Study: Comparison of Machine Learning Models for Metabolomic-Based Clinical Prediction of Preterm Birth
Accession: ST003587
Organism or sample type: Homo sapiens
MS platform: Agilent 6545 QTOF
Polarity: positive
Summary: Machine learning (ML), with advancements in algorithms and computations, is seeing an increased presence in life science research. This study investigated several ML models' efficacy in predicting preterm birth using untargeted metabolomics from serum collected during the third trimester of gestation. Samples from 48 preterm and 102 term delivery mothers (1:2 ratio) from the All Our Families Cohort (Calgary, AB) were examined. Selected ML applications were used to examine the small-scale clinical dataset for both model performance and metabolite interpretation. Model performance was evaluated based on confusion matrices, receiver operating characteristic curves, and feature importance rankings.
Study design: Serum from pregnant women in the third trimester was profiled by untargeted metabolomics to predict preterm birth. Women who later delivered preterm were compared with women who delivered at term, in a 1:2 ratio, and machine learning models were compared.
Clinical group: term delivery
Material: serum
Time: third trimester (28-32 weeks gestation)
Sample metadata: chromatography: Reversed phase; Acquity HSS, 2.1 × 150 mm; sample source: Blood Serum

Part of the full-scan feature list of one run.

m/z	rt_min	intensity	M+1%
239.088	3.83	1.8e3	-
501.266	3.83	1.2e3	-
520.261	3.83	7.4e2	-
197.128	3.83	6.5e2	-
151.075	3.83	6.4e2	-
454.748	3.83	5.6e2	-
111.080	3.84	6.0e2	-
272.127	3.84	5.9e2	-
139.075	3.85	7.5e2	-
248.127	3.85	7.2e2	-
160.169	3.85	1.4e3	-
245.135	3.85	1.2e3	-
575.303	3.86	8.4e2	-
174.148	3.86	7.8e2	-
361.172	3.86	7.5e2	-
291.131	3.86	7.4e2	-
483.256	3.86	3.6e3	28
193.083	3.86	2.1e3	-
294.132	3.86	1.3e3	-
490.250	3.86	1.2e3	29
146.058	3.86	5.6e2	-
225.073	3.87	3.1e3	-
243.083	3.87	3.0e3	-
285.130	3.87	2.0e3	-
307.127	3.87	1.3e3	-
505.300	3.87	2.2e3	27
185.114	3.87	1.9e3	-
152.069	3.87	5.7e2	-
281.134	3.87	5.4e2	-
215.089	3.88	3.0e3	-
524.282	3.88	1.1e3	27
408.248	3.88	5.2e2	-
193.047	3.89	2.4e3	-
257.135	3.89	9.3e2	-
196.095	3.90	1.9e3	-
138.091	3.90	1.1e3	-
289.151	3.90	1.0e3	-
171.065	3.90	7.7e2	-
122.054	3.91	7.8e2	-
191.044	3.91	7.1e2	-
